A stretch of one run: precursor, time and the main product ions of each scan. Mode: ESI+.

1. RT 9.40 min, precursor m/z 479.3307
DOMINANT (>60%) at m/z 98.9829, 479.3250.
MINOR (5-25%) at m/z 85.1023, 100.1164, 116.9921, 140.9640, 147.0604, 154.0032, 227.2016, 239.1480, 244.1004, 260.0779, 265.0251, 267.1725, 268.1713, 281.2889, 283.1875, 302.1385, 306.8656, 311.1357, 373.2230, 431.3470, 435.3529, 436.3509, 460.3954, 465.3813, 476.0946, 476.3854.

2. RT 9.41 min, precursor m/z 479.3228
DOMINANT (>60%) at m/z 98.9840, 479.3236.
MAJOR (25-60%) at m/z 267.1721.
MINOR (5-25%) at m/z 99.0301, 116.9954, 124.9376, 168.0355, 226.0211, 254.0475, 258.0166, 277.2136, 281.1895, 283.1751, 297.2274, 308.8057, 309.1105, 311.1374, 312.8978, 333.8672, 357.1828, 418.9871, 435.3513, 443.3293, 465.3889, 467.2033, 477.3336, 477.8104.

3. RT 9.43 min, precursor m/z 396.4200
DOMINANT (>60%) at m/z 396.4228.
MINOR (5-25%) at m/z 83.0862, 197.0773, 201.1691, 283.9736, 350.9485, 379.3171, 394.3928.
TRACE (<5%) at m/z 177.1084, 215.2608, 272.1317, 287.1191, 354.9760, 394.1498.

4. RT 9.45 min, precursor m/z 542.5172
DOMINANT (>60%) at m/z 542.5173.
MAJOR (25-60%) at m/z 524.5054.
MINOR (5-25%) at m/z 252.2687, 270.2798, 506.4927, 525.5060.
TRACE (<5%) at m/z 93.0684, 95.0833, 100.0780, 101.0714, 169.0321, 208.8906, 213.9741, 227.8800, 253.2656, 254.2493, 256.2591, 266.2435, 271.2813, 288.2930, 476.5027, 478.3148, 480.7315, 487.2596, 539.2621, 539.3489, 540.3005, 540.5405.

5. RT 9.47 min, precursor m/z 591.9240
DOMINANT (>60%) at m/z 283.2634, 310.3112, 588.5532, 589.3918, 589.5585, 590.4031.
MAJOR (25-60%) at m/z 95.0895, 117.0942, 168.0378, 177.1093, 227.1993, 255.2378, 257.2389, 266.9979, 283.2307, 283.2942, 310.2490, 311.3138, 328.3496, 337.2233, 371.1015, 443.1361, 514.4643, 523.0939, 531.5524, 588.4855, 590.3479, 591.9277.

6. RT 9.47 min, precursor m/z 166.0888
DOMINANT (>60%) at m/z 124.0871.
MINOR (5-25%) at m/z 83.0633, 84.0424, 123.0895, 125.0809.
TRACE (<5%) at m/z 123.0563, 149.0837, 164.1203.

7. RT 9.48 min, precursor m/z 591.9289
DOMINANT (>60%) at m/z 227.2027, 588.5582.
MAJOR (25-60%) at m/z 159.0930, 255.2349, 283.2619, 310.2837, 310.3155, 588.4413, 589.3867, 589.5512.
MINOR (5-25%) at m/z 134.0909, 214.1405, 293.2484, 296.8661, 307.1088, 309.2661, 309.3016, 325.3343, 329.2052, 330.2126, 334.7419, 367.2721, 456.9408, 479.3281, 506.9989, 585.4637, 588.9188, 589.4422.

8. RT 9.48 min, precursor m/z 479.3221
DOMINANT (>60%) at m/z 479.3264.
MAJOR (25-60%) at m/z 98.9832.
MINOR (5-25%) at m/z 116.9912, 124.9361, 159.0795, 190.0267, 268.1758, 269.0690, 311.1380, 332.9980, 438.3471, 476.3307, 477.3694.
TRACE (<5%) at m/z 140.1031, 161.0910, 210.0648, 267.1842, 288.2281, 336.9794, 437.3767, 449.2353.

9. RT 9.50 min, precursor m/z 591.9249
DOMINANT (>60%) at m/z 588.5416, 589.4365, 589.5573.
MAJOR (25-60%) at m/z 87.0397, 184.2084, 211.2044, 254.0443, 310.3085, 312.3009, 421.4043, 468.3270, 473.2995, 479.3048, 583.3811, 588.4124, 589.3747, 589.8231, 590.2654, 590.3703, 590.4001.
MINOR (5-25%) at m/z 115.0738, 139.1120, 143.1079, 199.1638, 307.9341, 438.2039, 533.3113, 588.2434.

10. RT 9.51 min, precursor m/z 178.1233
DOMINANT (>60%) at m/z 178.1206.
MINOR (5-25%) at m/z 91.0568, 96.0835, 119.0467, 133.1064, 135.0908, 137.0934, 161.0779, 162.0978.
TRACE (<5%) at m/z 150.1053.

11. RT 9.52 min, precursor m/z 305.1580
DOMINANT (>60%) at m/z 305.1572.
MINOR (5-25%) at m/z 212.2410.
TRACE (<5%) at m/z 80.9451, 91.0527, 140.9044, 168.0298, 186.8907, 207.0654, 263.1273, 285.0825, 303.0801, 303.1417, 303.2008.

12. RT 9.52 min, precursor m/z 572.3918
DOMINANT (>60%) at m/z 572.3942.
MINOR (5-25%) at m/z 283.2678, 570.4179.
TRACE (<5%) at m/z 89.0608, 93.0705, 115.0739, 117.0947, 175.1381, 193.9470, 228.2080, 234.9901, 242.8321, 255.2329, 266.2750, 315.7195, 344.2052, 375.3924, 395.2363, 427.9855, 446.0777, 510.2652, 544.4180, 553.4342, 568.2753, 569.4149, 569.5782, 569.8976, 570.3080.

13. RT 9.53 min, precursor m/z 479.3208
DOMINANT (>60%) at m/z 479.3263.
MAJOR (25-60%) at m/z 98.9852.
MINOR (5-25%) at m/z 89.0577, 124.9391, 135.1198, 168.0376, 177.0535, 177.1116, 311.1401, 316.2157, 435.2658, 435.3524.
TRACE (<5%) at m/z 82.9434, 82.9876, 175.9530, 267.1445, 285.1767, 315.1138, 330.9952, 381.3310, 431.3468, 459.2788, 473.1172.

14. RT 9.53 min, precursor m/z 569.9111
DOMINANT (>60%) at m/z 80.9499, 90.9764, 132.1068, 197.0753, 282.2735, 283.2784, 465.3941, 510.5172.
MAJOR (25-60%) at m/z 87.0455, 113.1332, 140.0659, 226.8789, 232.0696, 233.0218, 233.9112, 234.0203, 242.2785, 247.2425, 268.2648, 285.8162, 310.3065, 352.8032, 355.2090, 404.9750, 411.1918, 566.5680, 567.3029, 568.3020.

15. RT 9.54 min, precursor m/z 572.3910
DOMINANT (>60%) at m/z 572.3900.
MINOR (5-25%) at m/z 569.3136, 569.9059, 570.4275.
TRACE (<5%) at m/z 89.0617, 109.0600, 168.0389, 181.9528, 188.1507, 227.1995, 239.9885, 241.2101, 257.1387, 281.9593, 283.2717, 284.2919, 286.0127, 291.8963, 298.3335, 311.3084, 360.0195, 457.3365, 524.4471, 554.0707, 554.4626, 570.3387, 570.5408, 570.7198.

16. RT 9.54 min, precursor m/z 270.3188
DOMINANT (>60%) at m/z 270.3152.
MINOR (5-25%) at m/z 86.1048, 110.9787, 124.0857, 141.1655, 148.0816, 158.0979, 173.1300, 179.9797, 189.0163, 189.1143, 225.1119, 228.1198, 230.0239, 230.1323, 242.0923.

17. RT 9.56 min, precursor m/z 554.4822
DOMINANT (>60%) at m/z 312.2534.
MAJOR (25-60%) at m/z 237.2213, 264.2723, 330.2624, 536.5063, 551.3796, 552.3588, 554.4822.
MINOR (5-25%) at m/z 76.0404, 99.0798, 116.0875, 124.0861, 135.1239, 168.0333, 176.9964, 219.2077, 247.1469, 252.2714, 265.2739, 282.2693, 313.2609, 354.2849, 469.3099, 518.4971, 537.4200, 537.4688, 551.5244, 552.5207.

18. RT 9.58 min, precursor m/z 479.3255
DOMINANT (>60%) at m/z 479.3231.
MAJOR (25-60%) at m/z 98.9834.
MINOR (5-25%) at m/z 267.1736, 311.1321, 425.2684, 435.3638, 477.6582.
TRACE (<5%) at m/z 191.0461, 197.2104, 220.1304, 283.1680, 332.0497, 392.4113, 422.9763, 433.2269, 436.3615, 463.4893.

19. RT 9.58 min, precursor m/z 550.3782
DOMINANT (>60%) at m/z 550.3745.
MAJOR (25-60%) at m/z 479.3210.
MINOR (5-25%) at m/z 163.1096, 184.9633, 190.0187, 211.0320, 227.1213, 227.2022, 234.0204, 237.1605, 270.2758, 283.2600, 312.2711, 312.3526, 327.2062, 330.2652, 379.0519, 381.9885, 411.0871, 426.9540, 458.3311, 480.3286, 538.1069, 538.5394, 547.3138, 547.4287, 548.0610, 548.3611.

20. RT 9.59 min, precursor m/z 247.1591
DOMINANT (>60%) at m/z 124.0866.
MINOR (5-25%) at m/z 80.9466, 83.0645, 107.9715, 148.0839, 165.1133, 188.0406, 206.1388.
TRACE (<5%) at m/z 151.0871, 189.1145.

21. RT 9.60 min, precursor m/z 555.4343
DOMINANT (>60%) at m/z 555.4346.
MINOR (5-25%) at m/z 109.1017, 123.1176, 124.0879, 157.1161, 266.2990, 538.5128.
TRACE (<5%) at m/z 87.0431, 118.0872, 165.0880, 193.0894, 216.9216, 223.0601, 283.2844, 312.2537, 326.2705, 330.2506, 331.1954, 474.9604, 498.2633, 510.4048, 511.1173, 514.3737, 518.4824, 536.5078, 537.5482, 545.3604, 552.8617.

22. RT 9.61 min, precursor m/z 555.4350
DOMINANT (>60%) at m/z 555.4373.
MINOR (5-25%) at m/z 124.0867, 145.0995, 312.2580, 482.0886, 553.3652, 553.8558.
TRACE (<5%) at m/z 87.0437, 130.0238, 131.0698, 133.0825, 134.1062, 144.1047, 170.0387, 221.1002, 233.1490, 281.0499, 344.2866, 355.0712, 433.2783, 470.9964, 475.2748, 496.2634, 552.3610, 552.4235, 553.2831, 553.3224, 553.8061.

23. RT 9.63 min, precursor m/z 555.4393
DOMINANT (>60%) at m/z 555.4359.
MINOR (5-25%) at m/z 90.0421, 160.0748, 212.2091, 266.2828, 312.2491, 330.2619, 331.2758, 349.0540, 389.1648, 419.1352, 517.0441, 553.3080, 553.3534, 553.4464, 553.8486.
TRACE (<5%) at m/z 117.0544, 224.0704, 237.2119, 280.8217, 299.0694, 313.2454, 385.1454, 387.9999, 499.2695, 508.9798, 509.4133, 551.8739.

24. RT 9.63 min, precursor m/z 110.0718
DOMINANT (>60%) at m/z 110.0714.
MINOR (5-25%) at m/z 88.0057.

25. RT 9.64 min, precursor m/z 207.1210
DOMINANT (>60%) at m/z 207.1239.
MAJOR (25-60%) at m/z 165.1119.
MINOR (5-25%) at m/z 83.0624, 124.0838, 148.0883, 150.0668, 164.0965.
TRACE (<5%) at m/z 81.0316, 84.0470, 86.9426, 138.0810, 149.0704, 160.0997, 165.0758, 166.1003, 191.0978.

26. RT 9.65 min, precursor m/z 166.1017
DOMINANT (>60%) at m/z 124.0872, 166.0978.
MINOR (5-25%) at m/z 125.0710, 125.0905.
TRACE (<5%) at m/z 83.0602, 84.0450, 124.9603, 139.0859, 148.0889.

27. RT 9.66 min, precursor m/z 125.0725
DOMINANT (>60%) at m/z 83.0639.

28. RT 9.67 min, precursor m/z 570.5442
DOMINANT (>60%) at m/z 570.5498.
MAJOR (25-60%) at m/z 552.5345.
MINOR (5-25%) at m/z 95.0824, 97.0996, 105.0678, 162.9050, 184.1729, 195.1192, 233.1738, 266.2847, 268.3105, 269.2645, 272.2599, 284.2971, 298.3053, 302.2989, 310.2792, 399.2410, 506.3571, 522.5491, 531.2491, 534.4966, 534.5421, 535.5256, 553.5447, 567.2828, 568.4656.
TRACE (<5%) at m/z 516.5181.

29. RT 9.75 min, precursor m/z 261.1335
DOMINANT (>60%) at m/z 261.1315.
MINOR (5-25%) at m/z 90.9763.
TRACE (<5%) at m/z 92.9790, 160.0902, 163.1062, 186.0984, 217.1094, 220.1398, 233.1323, 243.1315.

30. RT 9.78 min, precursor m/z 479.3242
DOMINANT (>60%) at m/z 479.3236.
MINOR (5-25%) at m/z 98.9829, 124.9396, 140.9077, 311.1412, 435.3582.
TRACE (<5%) at m/z 140.9719, 151.1523, 162.9957, 168.0183, 211.0493, 226.9472, 232.1065, 240.1530, 263.9552, 311.2325, 314.1400, 343.2129, 361.1988, 401.1797, 413.3371, 416.2815, 421.1935, 476.2812, 476.9825, 477.3209.

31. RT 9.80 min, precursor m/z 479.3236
DOMINANT (>60%) at m/z 479.3262.
MINOR (5-25%) at m/z 98.9829, 311.1299.
TRACE (<5%) at m/z 81.0695, 124.9398, 177.0186, 227.2138, 240.9623, 266.2809, 267.1649, 283.1038, 283.1731, 292.0436, 312.0807, 340.9473, 420.2471, 436.3695, 476.3297.

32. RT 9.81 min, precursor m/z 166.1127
DOMINANT (>60%) at m/z 124.0869.
MINOR (5-25%) at m/z 83.0605.
TRACE (<5%) at m/z 84.0436, 85.0390, 85.0757, 91.0162, 91.0564, 100.9455, 125.0712, 137.0917.

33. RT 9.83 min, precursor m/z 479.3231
DOMINANT (>60%) at m/z 479.3239.
MINOR (5-25%) at m/z 98.9848, 311.1321.
TRACE (<5%) at m/z 116.9960, 124.9337, 162.9989, 184.8921, 203.1863, 359.2173, 409.2520, 411.0239, 419.2382, 424.1861, 435.3546, 435.4362, 454.8154.

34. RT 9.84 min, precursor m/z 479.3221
DOMINANT (>60%) at m/z 479.3217.
MINOR (5-25%) at m/z 98.9826, 124.9369, 311.1357.
TRACE (<5%) at m/z 116.9996, 137.0941, 175.9402, 178.0141, 184.8914, 213.0780, 218.9332, 267.1715, 312.1369, 338.2386, 360.1655, 409.1953, 423.2076, 435.3627, 458.9793, 476.2878.

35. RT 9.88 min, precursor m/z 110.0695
DOMINANT (>60%) at m/z 110.0727.
MINOR (5-25%) at m/z 107.9042.

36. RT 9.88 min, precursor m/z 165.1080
DOMINANT (>60%) at m/z 124.0857.
MINOR (5-25%) at m/z 84.0458, 123.0908, 125.0822, 148.0885.
TRACE (<5%) at m/z 79.0508, 97.0780, 149.0841.

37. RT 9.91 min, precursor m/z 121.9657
DOMINANT (>60%) at m/z 121.9650.
MINOR (5-25%) at m/z 95.0631.

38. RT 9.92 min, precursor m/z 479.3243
DOMINANT (>60%) at m/z 479.3239.
MINOR (5-25%) at m/z 98.9854, 124.9361, 267.1632, 311.1357.
TRACE (<5%) at m/z 104.0083, 125.0720, 233.9190, 258.0976, 258.9822, 265.0637, 292.2273, 312.1383, 324.0770, 333.2937, 359.2082, 387.7575, 451.6812, 476.3018.

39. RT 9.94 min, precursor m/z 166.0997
DOMINANT (>60%) at m/z 124.0871, 166.0972.
MINOR (5-25%) at m/z 125.0718, 125.0874.
TRACE (<5%) at m/z 83.0603, 84.0371, 85.9332, 109.0700, 123.0814, 126.0752, 137.1144, 148.0880, 149.0705, 150.0630.

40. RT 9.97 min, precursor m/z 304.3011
DOMINANT (>60%) at m/z 304.3016.
MAJOR (25-60%) at m/z 91.0518.
MINOR (5-25%) at m/z 78.9756, 147.0187, 162.0519, 168.0351, 172.9992, 209.1496, 212.2356.
TRACE (<5%) at m/z 146.0773, 170.0311, 173.0570, 190.0174, 230.1614, 258.0060, 259.0969, 263.1408, 287.1500, 302.1672, 302.3078.

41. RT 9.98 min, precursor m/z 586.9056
DOMINANT (>60%) at m/z 586.9123.
MAJOR (25-60%) at m/z 583.3878.
MINOR (5-25%) at m/z 82.9448, 86.0929, 207.0056, 211.2066, 216.9220, 234.0180, 236.9929, 241.1241, 295.8974, 333.2677, 341.1171, 352.8570, 353.0113, 365.2488, 382.9126, 421.8822, 421.9425, 422.2824, 452.9479, 454.9547, 469.3058, 531.9558, 546.2967, 553.2187, 583.8613, 584.9298.

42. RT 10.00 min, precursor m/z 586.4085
DOMINANT (>60%) at m/z 586.4046.
MINOR (5-25%) at m/z 90.9667, 129.9874, 153.0109, 170.0239, 183.1770, 190.0067, 226.9549, 255.2272, 297.2944, 423.9355, 444.9749, 480.3380, 496.0054, 543.3855, 559.8763, 575.9064, 582.8644, 583.3920, 583.5008, 583.8820, 584.6920.
TRACE (<5%) at m/z 139.1176, 157.0000, 158.9648, 261.0658, 351.0030, 584.3605.

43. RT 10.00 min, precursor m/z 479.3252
DOMINANT (>60%) at m/z 479.3220.
MINOR (5-25%) at m/z 98.9840, 124.9378, 311.1357.
TRACE (<5%) at m/z 90.9763, 134.1046, 160.9623, 168.0448, 174.9307, 177.1231, 233.0235, 276.9396, 312.0795, 345.8189, 347.3304, 366.0893, 371.1567, 373.9047, 393.0026, 419.2392, 421.1204, 421.8278, 438.9789, 462.2621, 462.2958, 476.2938, 476.4564, 477.3541.

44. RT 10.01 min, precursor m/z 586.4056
DOMINANT (>60%) at m/z 586.4103.
MINOR (5-25%) at m/z 76.0396, 104.0069, 125.0656, 142.0679, 156.0251, 202.0234, 203.0662, 209.0780, 289.1472, 296.1005, 299.3286, 321.1298, 352.8993, 354.9669, 379.0020, 407.0479, 407.0624, 420.9454, 421.2798, 474.9229, 517.3371, 529.8040, 566.5432, 582.8882, 583.3826, 584.3933, 584.4741.

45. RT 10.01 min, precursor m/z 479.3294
DOMINANT (>60%) at m/z 479.3235.
MINOR (5-25%) at m/z 124.9405, 311.1377.
TRACE (<5%) at m/z 98.9845, 152.9748, 170.0264, 215.1637, 220.8717, 232.1333, 240.9678, 242.0255, 246.0823, 253.8127, 261.9997, 275.2086, 344.9935, 350.9934, 384.6936, 401.0069, 411.1851, 419.9603, 422.3509, 433.5221, 435.0324, 442.2863, 458.3313, 463.1755, 477.1753.

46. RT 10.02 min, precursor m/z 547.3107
DOMINANT (>60%) at m/z 479.3221.
MAJOR (25-60%) at m/z 480.3245, 547.3154.
MINOR (5-25%) at m/z 101.0609, 165.0855, 166.0940, 184.8882, 222.9801, 242.0036, 243.9386, 252.9834, 264.2660, 268.3165, 269.0787, 311.1443, 313.0264, 346.9828, 353.9349, 480.9662, 497.3387, 500.9720, 545.3676, 545.4976.
TRACE (<5%) at m/z 124.9366, 152.9664, 304.9722, 327.2379, 352.9129.

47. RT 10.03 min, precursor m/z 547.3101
DOMINANT (>60%) at m/z 479.3242.
MAJOR (25-60%) at m/z 480.3255, 547.3084.
MINOR (5-25%) at m/z 148.0121, 190.0127, 211.0422, 481.3351, 545.0398, 545.3291, 545.3599, 545.4203.
TRACE (<5%) at m/z 81.0710, 85.1019, 124.9359, 140.0643, 242.9305, 267.1628, 270.0359, 288.0374, 288.9138, 311.1335, 318.9644, 380.0707, 400.2714, 478.8722, 483.6712, 504.1375, 545.1208.

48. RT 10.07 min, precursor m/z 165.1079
DOMINANT (>60%) at m/z 124.0875.
MINOR (5-25%) at m/z 83.0577, 123.0868, 125.0799, 137.0698, 147.0965.
TRACE (<5%) at m/z 84.0475, 106.9044, 148.0907.

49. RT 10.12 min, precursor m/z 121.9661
DOMINANT (>60%) at m/z 121.9667.
MINOR (5-25%) at m/z 121.0772, 122.0695, 122.0950.

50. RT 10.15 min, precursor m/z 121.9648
DOMINANT (>60%) at m/z 121.9661.
MINOR (5-25%) at m/z 105.0311, 107.0594.

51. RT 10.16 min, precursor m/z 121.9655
DOMINANT (>60%) at m/z 121.9644.
MINOR (5-25%) at m/z 83.0580, 103.9599.

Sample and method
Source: Homo sapiens
Instrument: maXis impact HD
Sample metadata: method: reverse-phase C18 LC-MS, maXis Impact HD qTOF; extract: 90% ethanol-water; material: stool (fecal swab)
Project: American Gut Phase 1 - Metabolomics
